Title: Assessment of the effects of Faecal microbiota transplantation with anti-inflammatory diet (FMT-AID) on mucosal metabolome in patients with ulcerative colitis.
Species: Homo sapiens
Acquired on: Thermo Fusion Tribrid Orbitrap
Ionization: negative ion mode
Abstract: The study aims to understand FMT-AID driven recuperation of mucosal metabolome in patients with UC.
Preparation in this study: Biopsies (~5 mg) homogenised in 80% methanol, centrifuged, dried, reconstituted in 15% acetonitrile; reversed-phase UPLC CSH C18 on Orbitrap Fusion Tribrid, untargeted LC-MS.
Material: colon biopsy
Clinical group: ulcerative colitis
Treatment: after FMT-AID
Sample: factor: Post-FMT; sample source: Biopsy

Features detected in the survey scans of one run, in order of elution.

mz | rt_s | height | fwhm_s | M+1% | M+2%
277.1811 | 601 | 9.8e4 | 11 | 22 | -
371.2205 | 601 | 8.4e4 | 21 | 22 | -
309.2073 | 601 | 7.1e4 | 11 | - | -
329.1380 | 601 | 4.9e4 | 7 | - | -
351.1666 | 601 | 4.5e4 | 7 | - | -
457.2442 | 601 | 1.8e4 | 14 | - | -
480.3301 | 601 | 1.6e4 | 12 | - | -
240.1324 | 601 | 1.6e4 | 27 | - | -
255.2331 | 601 | 1.4e4 | 25 | - | -
621.3066 | 601 | 1.3e4 | 69 | - | -
548.2973 | 603 | 7.8e4 | 21 | 29 | -
433.1911 | 603 | 5.5e4 | 25 | - | -
490.1664 | 603 | 3.6e4 | 23 | 34 | -
303.2227 | 603 | 1.8e4 | 16 | - | -
690.3962 | 603 | 1.8e4 | 12 | 63 | -
302.6336 | 603 | 1.7e4 | 64 | - | -
607.4737 | 603 | 1.6e4 | 14 | - | -
265.1568 | 603 | 1.5e4 | 57 | - | -
245.1760 | 603 | 1.2e4 | 27 | - | -
255.1241 | 603 | 1.2e4 | 16 | - | -
303.2918 | 603 | 1.2e4 | 14 | - | -
399.2214 | 603 | 1.0e4 | 16 | - | -
100.9258 | 603 | 9.6e3 | 20 | - | -
223.1106 | 603 | 9.1e3 | 23 | - | -
357.0863 | 605 | 7.2e4 | 7 | - | -
239.1654 | 605 | 6.3e4 | 9 | - | -
264.0879 | 605 | 4.7e4 | 7 | - | -
363.2543 | 605 | 3.9e4 | 9 | - | -
488.3148 | 605 | 2.7e4 | 21 | - | -
283.1917 | 605 | 2.1e4 | 45 | - | -
382.2002 | 605 | 1.8e4 | 78 | - | -
291.1966 | 605 | 1.8e4 | 16 | - | -
303.2244 | 605 | 1.4e4 | 11 | - | -
491.2764 | 607 | 7.8e4 | 7 | - | -
271.1917 | 607 | 6.2e4 | 7 | - | -
367.1915 | 607 | 4.7e4 | 9 | - | -
173.5397 | 607 | 2.8e4 | 11 | - | -
341.2335 | 607 | 2.2e4 | 20 | - | -
311.1794 | 607 | 1.8e4 | 11 | - | -
297.2075 | 607 | 1.1e4 | 21 | - | -
